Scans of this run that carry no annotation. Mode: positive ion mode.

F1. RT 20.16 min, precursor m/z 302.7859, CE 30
MZ  I
50.0347  17
53.9069  15
75.0503  20
102.1253  18
302.7814  100

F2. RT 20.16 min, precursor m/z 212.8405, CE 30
MZ  I
88.0759  100
153.0911  95
158.8936  60
177.1276  58

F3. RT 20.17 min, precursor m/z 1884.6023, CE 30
MZ  I
131.0855  23
135.1164  27
143.0852  14
175.1480  12
201.1638  13
265.2517  20
302.7737  23
302.7965  100
339.2878  20
478.2523  13
603.5334  33
604.5362  22
651.5349  49
652.5375  19
721.9791  20
722.0482  25
976.5201  12
1436.7108  12

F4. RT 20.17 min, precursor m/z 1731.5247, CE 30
MZ  I
121.1011  19
133.1008  8
135.1166  16
149.1322  13
203.1792  14
237.2206  11
247.2417  8
265.2520  26
302.7867  18
313.2726  18
339.2891  8
549.4872  21
550.4891  18
575.5025  100
577.5157  20
578.5210  24
603.5338  59
604.5396  14

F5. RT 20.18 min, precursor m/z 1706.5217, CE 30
MZ  I
121.1012  22
123.1169  13
135.1169  20
149.1325  9
151.1479  8
163.1480  7
211.2049  8
237.2211  9
247.2414  11
265.2519  33
266.2559  7
302.7865  11
549.4868  78
550.4893  39
575.5021  100
576.5060  52
603.5335  71
604.5364  38

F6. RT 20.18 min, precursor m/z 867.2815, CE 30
MZ  I
61.9913  34
137.0094  29
158.8697  26
179.9736  26
214.8156  100
364.0215  33
397.3742  29

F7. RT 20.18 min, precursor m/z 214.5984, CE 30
MZ  I
77.1015  70
77.9245  59
109.1013  100
119.0854  66
129.8473  69
137.0959  62
191.0231  72

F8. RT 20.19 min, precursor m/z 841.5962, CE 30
MZ  I
68.0322  17
107.8970  18
107.9709  20
114.1395  18
117.9464  18
145.1821  18
168.8606  21
173.8067  18
184.0729  24
302.7920  100
334.6595  20
373.0165  18
391.9894  26
463.7346  19
471.7170  20
512.5422  20
675.3129  23
702.6997  31

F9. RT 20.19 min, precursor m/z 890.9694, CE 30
MZ  I
95.0858  20
152.0586  17
302.7798  71
302.8012  100
397.0100  18
451.3769  21
472.4943  21
556.6277  19
720.8666  66
720.9385  36
804.4161  22

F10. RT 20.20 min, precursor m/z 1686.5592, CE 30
MZ  I
121.1013  19
123.1168  8
135.1166  19
137.1322  7
149.1324  9
225.2207  9
237.2205  11
247.2415  7
265.2522  23
302.7879  22
523.4698  24
524.4742  13
570.5463  57
571.5491  29
575.5024  100
576.5061  54
603.5336  41
604.5370  31

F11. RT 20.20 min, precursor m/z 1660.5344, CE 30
MZ  I
121.1011  6
123.1169  10
135.1166  11
151.1479  4
211.2052  7
225.2206  9
247.2413  5
265.2520  14
272.2965  5
302.7991  7
523.4708  31
549.4865  100
570.5459  72
575.5002  11
577.5181  11
603.5327  38

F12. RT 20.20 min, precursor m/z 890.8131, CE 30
MZ  I
122.0191  21
135.0500  21
165.1981  23
248.7287  20
275.7346  24
275.7534  22
297.9855  22
302.7964  100
321.6618  26
370.2793  22
402.7925  22
703.1699  40

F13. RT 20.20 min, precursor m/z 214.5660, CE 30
MZ  I
50.9565  47
58.9939  40
90.8779  40
112.0921  40
159.0946  47
183.0522  41
191.0237  100

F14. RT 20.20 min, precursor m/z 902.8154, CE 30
MZ  I
67.0547  31
77.9149  26
95.0859  29
159.8593  27
226.0866  27
302.7956  100
413.9553  27
556.8462  34
702.9355  57
717.0015  32

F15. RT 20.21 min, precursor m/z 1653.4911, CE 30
MZ  I
121.1011  8
123.1167  11
135.1165  9
137.1323  8
211.2052  12
247.2413  8
265.2523  21
302.7797  10
523.4709  36
524.4751  17
549.4865  100
550.4901  52
575.5021  14
576.5048  8
577.5173  49
578.5215  21
603.5327  29
604.5363  15

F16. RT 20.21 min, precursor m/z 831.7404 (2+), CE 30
MZ  I
121.1012  6
123.1168  7
135.1168  6
225.2209  13
226.2242  10
272.2959  8
273.2992  8
523.4716  12
524.4745  33
525.4777  34
549.4861  9
570.5463  20
571.5495  83
572.5529  100
603.5332  5

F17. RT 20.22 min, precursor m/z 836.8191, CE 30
MZ  I
66.9414  11
95.0857  13
201.0150  14
203.2608  11
228.7678  12
296.0283  12
302.7762  23
302.7971  100
422.8491  11
435.4237  11
565.3592  12
720.4760  11
720.5934  27
735.3926  13

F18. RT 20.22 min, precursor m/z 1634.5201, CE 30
MZ  I
225.2204  13
247.2191  10
272.2966  19
290.8674  10
302.7874  47
333.2050  10
381.9872  10
523.4716  88
524.4742  33
549.4882  53
550.4895  25
570.5461  100
571.5510  50
577.5175  39
578.5211  25
703.6816  17
906.3917  10
1330.8352  10

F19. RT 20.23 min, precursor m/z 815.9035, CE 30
MZ  I
78.1100  22
95.0859  22
120.8650  20
150.1202  19
176.1074  19
184.0732  100
302.7849  87
357.3437  18
412.0554  20
470.0583  20
494.9651  19
571.1678  20
703.6443  36
703.7049  22

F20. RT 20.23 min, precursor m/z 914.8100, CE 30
MZ  I
71.0271  24
83.9764  23
98.1051  27
121.1013  34
204.2168  24
257.2503  24
260.1431  25
302.7850  100
302.8070  47
703.6249  48

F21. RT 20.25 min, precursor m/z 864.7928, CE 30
MZ  I
60.0814  100
101.0474  5
154.1712  4
263.2218  5
277.0117  5
302.7846  12
390.2803  5
394.3178  4
409.6501  5
431.6975  5
593.5735  6

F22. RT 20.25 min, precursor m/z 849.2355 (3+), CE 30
MZ  I
237.2211  5
239.2362  5
265.2521  10
549.4868  100
550.4900  9
575.5023  47
577.5179  52
578.5219  4
603.5336  20

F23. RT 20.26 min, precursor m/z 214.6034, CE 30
MZ  I
62.1927  100
63.7030  64
72.6836  70
80.2097  68
89.1355  70
91.6539  66
92.8013  62
95.0856  89

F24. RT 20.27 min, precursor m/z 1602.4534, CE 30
MZ  I
123.1167  14
129.5275  5
137.1325  5
211.2055  11
239.2367  17
268.0773  4
276.9096  5
302.7892  39
523.4711  100
524.4744  58
549.4868  59
550.4915  22
551.5022  43
552.5058  27
577.5172  30
578.5202  14
696.2798  4
719.3104  11

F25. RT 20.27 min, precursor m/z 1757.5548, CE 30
MZ  I
121.1013  20
123.1170  21
135.1167  34
137.1323  9
149.1322  17
163.1481  11
237.2207  8
247.2412  12
263.2366  10
265.2521  42
302.7973  17
339.2891  13
575.5024  81
576.5059  38
601.5176  100
602.5209  56
603.5331  87
604.5362  49

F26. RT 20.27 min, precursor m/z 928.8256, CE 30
MZ  I
100.8864  29
109.1013  37
230.8269  29
302.7852  100
445.0638  35
453.8268  32
484.0035  36
614.5730  37
634.8743  40

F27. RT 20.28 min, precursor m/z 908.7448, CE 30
MZ  I
66.9553  34
73.0697  32
91.1138  27
130.1588  74
210.8892  33
302.7791  67
302.8008  100
306.7990  46
389.6560  29
438.3919  35
602.6893  45
703.4164  54

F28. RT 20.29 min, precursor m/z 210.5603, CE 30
MZ  I
63.8970  12
82.0211  12
105.0336  33
117.0181  12
127.9881  12
141.8210  13
149.0594  100
168.0649  26
181.0732  13

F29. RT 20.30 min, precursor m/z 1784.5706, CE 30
MZ  I
123.1170  8
135.1167  13
149.1323  11
163.1477  5
165.1634  5
247.2417  6
263.2367  9
265.2520  26
302.7816  6
302.8010  7
339.2887  10
375.6035  5
601.4648  7
601.5176  100
602.5213  58
603.5332  55
604.5375  30
1298.8159  5

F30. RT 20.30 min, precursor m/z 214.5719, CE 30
MZ  I
101.0991  74
151.1178  72
156.9955  63
163.8676  70
191.0242  100
194.8330  74

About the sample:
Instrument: Thermo Q Exactive HF-X Orbitrap
Sample: method: data-dependent MS2, positive mode; run type: pooled QC; chromatography: Reversed phase; Thermo Accucore C30 (150 x 2.1mm,2.6um); material: Hep3B Cells
Data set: Hep3B PNPLA3 wild type and PNPLA3(I148M) lipidomics
Repository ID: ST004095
